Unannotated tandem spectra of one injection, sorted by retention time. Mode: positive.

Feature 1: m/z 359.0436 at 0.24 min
w (below 15%):
126.9741,146.0188,175.0469,178.0092,226.0067,243.0347,270.0511,283.0309,287.0589,315.0514
m (15-50%):
132.0029,199.9903,204.0248,255.0335,257.0482,301.0387
s (above 50% of base peak):
269.0491,359.0430

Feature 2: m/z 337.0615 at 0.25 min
w (below 15%):
96.9230,160.0347,203.0461,217.0567,221.0507,235.0649,247.0655,261.0462
m (15-50%):
132.0031,138.0527,146.0189,175.0462,178.0091,203.0763,233.0501
s (above 50% of base peak):
204.0241,279.0558,337.0616

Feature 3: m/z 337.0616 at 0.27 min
w (below 15%):
138.0524,160.0344,182.0425,189.0614,217.0565,221.0514,235.0660,247.0637,261.0467
m (15-50%):
146.0192,175.0458,178.0089,203.0763,233.0507
s (above 50% of base peak):
132.0029,204.0246,279.0569,337.0620

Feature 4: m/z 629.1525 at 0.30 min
w (below 15%):
315.0807,338.0651
s (above 50% of base peak):
337.0624

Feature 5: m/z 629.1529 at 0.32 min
w (below 15%):
315.0813,331.0471,338.0648
s (above 50% of base peak):
337.0621

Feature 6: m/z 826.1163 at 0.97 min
w (below 15%):
205.0975,249.0600,623.0345
m (15-50%):
188.0704
s (above 50% of base peak):
622.0291

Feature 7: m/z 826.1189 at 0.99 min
w (below 15%):
189.0748,205.0979,249.0605
m (15-50%):
188.0709,623.0341
s (above 50% of base peak):
622.0283

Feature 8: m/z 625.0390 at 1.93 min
w (below 15%):
477.9887,540.0059
m (15-50%):
623.0312
s (above 50% of base peak):
622.0289

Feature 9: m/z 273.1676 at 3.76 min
w (below 15%):
81.0702,148.0891
m (15-50%):
271.1512
s (above 50% of base peak):
273.1668

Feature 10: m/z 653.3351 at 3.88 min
w (below 15%):
412.9037
s (above 50% of base peak):
653.3351

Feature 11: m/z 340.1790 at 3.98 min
s (above 50% of base peak):
277.0998,340.1778

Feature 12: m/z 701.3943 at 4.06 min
w (below 15%):
644.0159
s (above 50% of base peak):
701.3940

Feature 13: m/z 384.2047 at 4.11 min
w (below 15%):
89.0587,277.1029,359.6868
s (above 50% of base peak):
384.2057

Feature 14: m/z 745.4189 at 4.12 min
s (above 50% of base peak):
745.4207

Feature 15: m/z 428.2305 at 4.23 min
w (below 15%):
89.0615,156.0767,233.0803,262.1792,425.2202,425.7231
s (above 50% of base peak):
428.2321

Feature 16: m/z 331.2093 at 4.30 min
w (below 15%):
210.0924,212.0935,227.0785,227.1177,240.0894,241.0994,243.1540,256.1165,294.2435,329.1938
m (15-50%):
255.1117
s (above 50% of base peak):
331.2090

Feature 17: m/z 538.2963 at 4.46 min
w (below 15%):
89.0603,133.0861,144.0771,177.1116,535.2921,535.7808,536.2961,536.7858
s (above 50% of base peak):
538.2958

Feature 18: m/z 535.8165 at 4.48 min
s (above 50% of base peak):
133.0864,298.9947,427.1700

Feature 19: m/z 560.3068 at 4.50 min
w (below 15%):
89.0586,133.0850,199.0203,347.2209,387.2152,557.2972
s (above 50% of base peak):
560.3085

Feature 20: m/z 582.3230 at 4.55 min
w (below 15%):
89.0592,177.1127
s (above 50% of base peak):
582.3198

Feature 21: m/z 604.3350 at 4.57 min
w (below 15%):
133.0836,144.0780,177.1168,271.1403,602.3239
s (above 50% of base peak):
604.3357

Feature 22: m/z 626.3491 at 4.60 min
w (below 15%):
478.0004,478.9928,541.0058,559.0227,622.0259
m (15-50%):
624.0318,626.3480
s (above 50% of base peak):
623.0313

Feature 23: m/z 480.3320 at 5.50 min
w (below 15%):
140.0701,250.1754,334.2769,477.2459
m (15-50%):
317.2662
s (above 50% of base peak):
316.2639,480.3322

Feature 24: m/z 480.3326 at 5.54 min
w (below 15%):
152.9977,317.2664,334.2739
s (above 50% of base peak):
316.2636,480.3306

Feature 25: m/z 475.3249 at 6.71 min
w (below 15%):
351.1340,353.1832,361.2317
s (above 50% of base peak):
475.3242

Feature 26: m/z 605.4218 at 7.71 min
w (below 15%):
602.4021
s (above 50% of base peak):
605.4229

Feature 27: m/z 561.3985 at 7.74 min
w (below 15%):
379.1920
s (above 50% of base peak):
561.3962

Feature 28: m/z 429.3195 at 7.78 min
w (below 15%):
82.9455,135.1163,311.2925,312.2980,343.2227,355.2182,371.1955
s (above 50% of base peak):
429.3186

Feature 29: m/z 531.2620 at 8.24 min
w (below 15%):
123.0404,197.0763,319.1042,361.2292,375.1700,417.3698,431.2320
s (above 50% of base peak):
531.2615

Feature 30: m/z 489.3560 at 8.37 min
w (below 15%):
198.8613,263.0441,319.1106,375.1743,451.2986,452.3134,487.3495
s (above 50% of base peak):
489.3530

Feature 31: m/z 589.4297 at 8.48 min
w (below 15%):
519.2682,587.5495
s (above 50% of base peak):
589.4281

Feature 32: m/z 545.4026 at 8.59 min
w (below 15%):
511.3335,543.2940
s (above 50% of base peak):
545.4050

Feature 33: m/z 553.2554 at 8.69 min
w (below 15%):
80.9479,298.3457,419.1862
s (above 50% of base peak):
550.6282,551.6329,553.2565

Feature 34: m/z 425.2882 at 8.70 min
w (below 15%):
387.2479
s (above 50% of base peak):
425.2869

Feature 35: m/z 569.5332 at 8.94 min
w (below 15%):
137.0573,181.0854,197.0808,209.0774,253.1049,265.1017,267.1173,279.1194,295.2819,297.1278,311.3005,317.2537,535.3332,552.5240,566.6215,567.3761,567.6199
s (above 50% of base peak):
569.5320

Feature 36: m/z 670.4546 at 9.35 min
w (below 15%):
184.0693,195.0976,283.2640,312.2946
m (15-50%):
311.2977
s (above 50% of base peak):
670.4522

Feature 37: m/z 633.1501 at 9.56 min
w (below 15%):
123.0410,223.0641,224.0659,225.0612,285.0143,286.0138,287.0074,299.0625,300.0572,301.0604,355.0678,356.0699,357.0701,358.0653,359.0331,361.0258,373.0985
s (above 50% of base peak):
633.1500

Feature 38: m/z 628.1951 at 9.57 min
w (below 15%):
149.0454,266.9999,286.0114,300.0612,301.0595,331.1026,341.0190,372.1013
m (15-50%):
225.0439,281.0512,285.0104,356.0685,357.0706,359.0289,371.1043
s (above 50% of base peak):
223.0644,299.0610,355.0703

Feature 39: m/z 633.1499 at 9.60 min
w (below 15%):
123.0384,223.0643,237.1084,301.0590,355.0682,356.0757,357.0697,631.4015,631.4497
s (above 50% of base peak):
633.1500

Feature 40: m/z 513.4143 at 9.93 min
w (below 15%):
97.0669,123.0413,137.0567,181.0831,184.8865,197.0809,510.2729,511.2968
s (above 50% of base peak):
513.4127

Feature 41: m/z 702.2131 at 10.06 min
w (below 15%):
225.0487,266.9993,281.0482,286.0091,297.0839,300.0592,360.0289,361.0268
m (15-50%):
223.0636,285.0106,299.0637,341.0170,356.0710,357.0692,359.0287,371.1023,429.0901
s (above 50% of base peak):
355.0703

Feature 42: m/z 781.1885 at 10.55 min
w (below 15%):
149.0432,223.0617,225.0633,281.0500,286.0097,299.0652,301.0599,355.0699,356.0710,357.0695,358.0693,359.0276,360.0291,371.1028,372.1058,373.0977,430.0915
s (above 50% of base peak):
781.1865

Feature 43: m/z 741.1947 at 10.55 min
m (15-50%):
147.0652,149.0445,167.0549,207.0333,221.0843,225.0456,239.0937,285.0148,300.0644,341.0180,344.9774,355.0684,415.0326,429.0875,681.4285
s (above 50% of base peak):
281.0507,299.0620,359.0289

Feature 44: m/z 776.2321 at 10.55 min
w (below 15%):
225.0451,285.0127,286.0086,300.0615,301.0619,373.0919,415.0372,430.1009
m (15-50%):
223.0625,281.0503,299.0614,341.0177,356.0711,357.0701,359.0301,371.1015,429.0883
s (above 50% of base peak):
355.0714

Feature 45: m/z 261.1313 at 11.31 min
w (below 15%):
115.9648,161.0972,177.1249,193.8784,202.8680,210.8867,230.8729,233.8956
s (above 50% of base peak):
261.1315

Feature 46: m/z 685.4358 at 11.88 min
s (above 50% of base peak):
685.4357

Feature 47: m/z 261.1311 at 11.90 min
w (below 15%):
164.1034,228.8980
s (above 50% of base peak):
261.1311

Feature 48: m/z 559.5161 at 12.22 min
w (below 15%):
123.0415,163.0694,165.0499,181.0826,193.0838,221.1156,223.0959,225.0689,237.1061,253.0844,295.1510,297.1330,329.1551,335.1818,557.2925,557.4265,557.4927
s (above 50% of base peak):
559.5191

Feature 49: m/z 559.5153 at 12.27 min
w (below 15%):
90.9782,107.9681,123.0429,137.0585,181.0828,183.0634,193.0845,195.0990,209.0790,221.1140,237.1106,255.1178,265.1036,267.1199,557.2914,557.3893,557.4564
s (above 50% of base peak):
559.5163

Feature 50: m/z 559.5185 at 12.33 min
w (below 15%):
107.9678,137.0569,158.9642,181.0839,193.0830,195.0993,197.0816,211.0916,235.1326,251.1249,255.1190,261.1462,269.1343,329.1620,557.2805,557.4278,557.4899
s (above 50% of base peak):
559.5167

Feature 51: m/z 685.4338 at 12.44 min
w (below 15%):
121.0616,123.0418,137.0584,179.0657,193.0835,195.1002,197.0771,209.0752,327.1415,329.1636,341.1610,385.1932,397.1797,683.3177,683.4380,683.6274
m (15-50%):
181.0864
s (above 50% of base peak):
685.4368

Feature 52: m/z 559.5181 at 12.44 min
w (below 15%):
123.0420,137.0578,158.9662,181.0830,193.0833,195.0988,197.0788,223.0966,235.1329,237.1085,323.1493,325.1609,351.1750,501.3893,557.2944,557.4318,557.4844
s (above 50% of base peak):
559.5179

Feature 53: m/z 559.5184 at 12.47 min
w (below 15%):
107.9673,123.0412,137.0579,179.0661,181.0854,195.0982,197.0793,209.0795,226.9479,237.1102,253.1073,255.1201,295.1512,557.2878,557.3496,557.4360,557.4891
s (above 50% of base peak):
559.5172

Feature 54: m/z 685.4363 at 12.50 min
w (below 15%):
175.0358,177.0892,179.1023,181.0843,193.0813,195.0989,207.0649,209.0751,226.9546,251.1298,253.1051,271.1126,325.1619,351.1781,683.4446,683.6235
m (15-50%):
123.0408
s (above 50% of base peak):
685.4360

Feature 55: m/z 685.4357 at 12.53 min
w (below 15%):
123.0421,137.0574,177.0864,181.0829,197.0801,209.0799,211.0957,255.1217,271.1176,293.1393,329.1042,329.1618,411.2062,421.2319,683.3622,683.4383,683.6342
s (above 50% of base peak):
685.4359

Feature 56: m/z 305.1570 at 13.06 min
w (below 15%):
80.9476,132.9887,167.9892,212.2353
m (15-50%):
303.1407
s (above 50% of base peak):
305.1564

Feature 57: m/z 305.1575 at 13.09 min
w (below 15%):
80.9498,91.0551
m (15-50%):
303.1390
s (above 50% of base peak):
305.1553

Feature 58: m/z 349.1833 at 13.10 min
w (below 15%):
80.9491,184.8903,268.0691,291.1557,293.1305
m (15-50%):
347.1748
s (above 50% of base peak):
349.1849

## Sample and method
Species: Homo sapiens
Instrument: maXis
Preparation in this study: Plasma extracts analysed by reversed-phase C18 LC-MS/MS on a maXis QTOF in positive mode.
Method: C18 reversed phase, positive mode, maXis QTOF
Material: blood plasma
Title: ONR - Human-Plasma - QTOF
